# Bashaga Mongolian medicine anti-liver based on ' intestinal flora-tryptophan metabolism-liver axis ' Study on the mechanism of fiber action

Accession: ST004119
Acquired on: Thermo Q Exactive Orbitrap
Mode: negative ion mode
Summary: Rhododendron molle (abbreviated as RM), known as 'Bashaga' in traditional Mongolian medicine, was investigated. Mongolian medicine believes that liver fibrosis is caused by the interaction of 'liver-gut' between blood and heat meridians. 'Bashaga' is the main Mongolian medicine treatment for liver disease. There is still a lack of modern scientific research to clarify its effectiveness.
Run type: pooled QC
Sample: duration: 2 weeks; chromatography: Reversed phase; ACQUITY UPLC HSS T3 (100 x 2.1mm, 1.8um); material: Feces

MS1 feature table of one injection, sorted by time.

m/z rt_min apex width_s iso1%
494.3604 7.13 2.9e4 13 -
245.8945 7.17 5.3e5 24 -
433.3320 7.17 3.2e5 11 32
209.9484 7.17 1.1e5 31 -
462.3310 7.17 7.6e4 15 -
511.3287 7.17 6.0e4 7 -
457.2961 7.17 5.8e4 13 -
211.9207 7.17 2.7e4 15 -
232.9314 7.17 2.6e4 15 -
634.2054 7.20 4.0e5 9 -
636.2018 7.20 3.9e5 9 -
598.2285 7.20 1.9e5 7 -
277.1445 7.20 1.9e5 7 -
334.8634 7.20 1.5e5 120 -
353.8486 7.20 1.3e5 143 -
191.9314 7.20 8.3e4 52 -
341.2693 7.20 5.9e4 11 -
280.8688 7.20 4.6e4 33 -
192.9320 7.20 4.6e4 31 -
264.8741 7.20 4.5e4 17 -
168.9306 7.20 3.9e4 55 -
333.8590 7.20 2.8e4 26 -
927.5452 7.24 5.3e5 9 56
255.2321 7.24 4.5e5 9 -
569.1926 7.24 4.2e5 15 23
595.1850 7.24 1.6e5 17 50
113.0696 7.24 1.4e5 7 -
424.7833 7.24 1.4e5 33 -
540.3023 7.24 1.4e5 9 -
582.2360 7.24 1.3e5 9 -
137.8906 7.24 1.2e5 13 -
510.2372 7.24 1.2e5 11 -
337.8611 7.24 1.0e5 41 -
498.7840 7.24 9.8e4 37 -
132.8990 7.24 9.1e4 15 -
363.2203 7.24 8.8e4 7 -
356.0470 7.24 7.4e4 11 -
592.1955 7.24 6.5e4 9 -
218.8678 7.24 6.0e4 11 -
185.8649 7.24 6.0e4 20 -
139.8716 7.24 5.7e4 17 -
596.3931 7.24 5.6e4 17 -
134.8956 7.24 5.5e4 13 -
405.2647 7.24 2.6e4 22 -
391.2256 7.24 2.5e4 28 -
550.2083 7.28 4.0e5 9 -
452.2521 7.28 4.0e5 9 -
620.1899 7.28 3.7e5 9 27
598.2076 7.28 3.5e5 9 22
593.2057 7.28 1.9e5 9 -
542.1737 7.28 1.7e5 9 -
715.1239 7.28 1.3e5 9 -
588.2528 7.28 1.2e5 9 -
637.1798 7.28 7.4e4 13 -
335.8619 7.28 7.1e4 35 -
306.8682 7.28 6.7e4 9 -
920.5627 7.31 3.0e5 11 -
564.3323 7.31 2.5e5 13 -
502.2937 7.31 1.2e5 11 -
333.2047 7.31 1.1e5 9 -
539.3031 7.31 6.9e4 15 -
160.0242 7.31 6.3e4 15 -
716.3691 7.31 5.8e4 9 -
241.1806 7.31 5.5e4 13 -
541.3739 7.31 4.7e4 15 -
241.8926 7.31 3.8e4 28 -
323.2226 7.35 4.5e5 11 22
567.2026 7.35 4.1e5 20 24
699.3804 7.35 2.4e5 17 -
237.2221 7.35 8.6e4 9 -
598.2999 7.35 8.1e4 9 -
145.8610 7.35 5.9e4 48 -
431.3166 7.35 5.1e4 50 -
635.1891 7.35 5.0e4 15 -
245.0429 7.35 4.2e4 33 -
521.1962 7.35 3.5e4 9 -
535.2653 7.39 2.2e5 15 37
663.4109 7.39 1.5e5 7 -
106.0397 7.39 1.3e5 9 -
371.1526 7.39 1.1e5 15 -
552.2551 7.39 1.0e5 24 -
517.0826 7.39 5.7e4 13 -
495.2786 7.39 5.4e4 11 -
530.3019 7.42 4.7e5 9 28
608.3179 7.42 4.4e5 9 36
640.2552 7.42 2.9e5 9 34
612.2604 7.42 2.8e5 9 -
686.2606 7.42 2.3e5 9 -
962.6091 7.42 1.9e5 9 -
507.3093 7.42 1.6e5 37 -
657.2450 7.42 9.4e4 7 -
463.3794 7.42 5.4e4 18 -
584.1924 7.42 3.4e4 9 -
611.3788 7.42 3.1e4 17 -
197.9096 7.42 2.8e4 31 -
315.2541 7.46 1.5e5 7 -
459.3116 7.46 4.4e4 18 -
497.3484 7.46 3.4e4 28 -
470.2853 7.46 3.2e4 15 -
556.7194 7.46 2.7e4 28 -
471.3114 7.50 3.3e5 11 31
580.3277 7.50 1.7e5 17 -
291.1966 7.50 1.4e5 9 -
466.2935 7.50 1.2e5 9 -
125.8720 7.50 7.8e4 39 -
507.3321 7.50 7.6e4 18 -
557.2732 7.50 7.6e4 15 -
221.8420 7.50 6.4e4 39 -
524.3497 7.50 4.8e4 13 -
441.1928 7.50 4.0e4 11 -
478.3619 7.50 3.2e4 20 -
228.9043 7.50 2.5e4 33 -
481.3536 7.53 1.7e5 13 29
537.2895 7.53 1.5e5 17 29
425.2310 7.53 1.0e5 11 -
477.3066 7.53 8.3e4 9 -
219.8449 7.53 7.8e4 59 -
215.8680 7.53 7.6e4 24 -
217.8651 7.53 5.9e4 31 -
173.9253 7.53 5.5e4 41 -
327.1997 7.53 5.3e4 9 -
249.8487 7.53 5.0e4 44 -
508.3129 7.53 4.5e4 33 -
505.3171 7.53 3.6e4 15 -
125.8978 7.53 3.0e4 55 -
220.8726 7.53 2.6e4 17 -
478.3251 7.53 2.4e4 31 -
163.8965 7.53 2.3e4 17 -
395.1525 7.57 2.6e5 9 -
493.3021 7.57 1.3e5 11 -
659.5098 7.57 1.0e5 13 40
420.0926 7.57 8.9e4 11 -
523.3637 7.57 7.1e4 63 -
522.3350 7.57 4.7e4 15 -
111.0187 7.57 4.6e4 33 -
170.8699 7.57 3.2e4 35 -
215.9932 7.57 2.8e4 33 -
310.8643 7.57 2.6e4 17 -
116.9230 7.57 2.4e4 26 -
571.7091 7.57 2.4e4 17 -
179.8409 7.57 2.1e4 18 -
429.2969 7.61 3.5e5 11 27
469.2947 7.61 1.7e5 22 29
313.2386 7.61 1.3e5 11 -
581.3316 7.61 9.3e4 15 -
251.1652 7.61 7.6e4 7 -
492.7709 7.61 5.4e4 28 -
425.2696 7.61 4.5e4 9 -
565.3728 7.61 2.7e4 20 -
561.3275 7.64 5.1e5 9 26
433.3322 7.64 1.4e5 13 -
624.3517 7.64 1.3e5 11 -
483.3115 7.64 1.3e5 7 -
501.3223 7.64 1.2e5 11 -
546.2815 7.64 9.7e4 11 -
544.3934 7.64 8.0e4 7 -
563.2711 7.64 6.0e4 13 -
363.8760 7.64 2.7e4 24 -
578.2186 7.68 1.5e5 11 32
601.2469 7.68 1.3e5 9 44
343.2489 7.68 1.3e5 13 -
576.3327 7.68 1.2e5 7 -
225.8968 7.68 5.0e4 22 -
292.8690 7.68 4.6e4 54 -
489.3227 7.68 3.3e4 13 -
656.7139 7.68 2.8e4 13 -
279.8482 7.68 2.7e4 15 -
188.9120 7.68 2.5e4 28 -
343.8200 7.68 2.3e4 13 -
619.4205 7.68 2.1e4 22 -
536.2081 7.71 2.3e5 9 -
725.3956 7.71 2.0e5 11 -
504.2709 7.71 1.5e5 9 -
497.2890 7.71 1.5e5 39 -
453.3223 7.71 4.8e4 57 -
277.1444 7.71 4.7e4 15 -
134.0460 7.71 3.6e4 26 -
179.9355 7.71 3.2e4 22 -
425.2910 7.71 3.0e4 24 -
683.3855 7.75 2.3e5 9 38
235.9257 7.75 1.9e5 91 -
495.3153 7.75 1.3e5 11 -
540.3032 7.75 9.0e4 11 -
598.2995 7.75 8.3e4 9 -
511.2685 7.75 5.7e4 11 -
155.8960 7.75 5.3e4 17 -
362.7834 7.75 4.9e4 15 -
493.3534 7.75 4.7e4 20 -
447.3476 7.75 4.5e4 22 -
340.8357 7.75 3.8e4 35 -
525.2858 7.75 3.6e4 24 -
138.9057 7.75 2.9e4 78 -
480.7935 7.75 2.7e4 33 -
211.9207 7.75 2.5e4 15 -
492.3412 7.75 2.5e4 15 -
243.1961 7.79 1.9e5 13 -
106.0397 7.79 1.8e5 13 -
503.3381 7.79 1.7e5 11 -
566.2189 7.79 9.7e4 11 -
461.3275 7.79 9.1e4 13 -
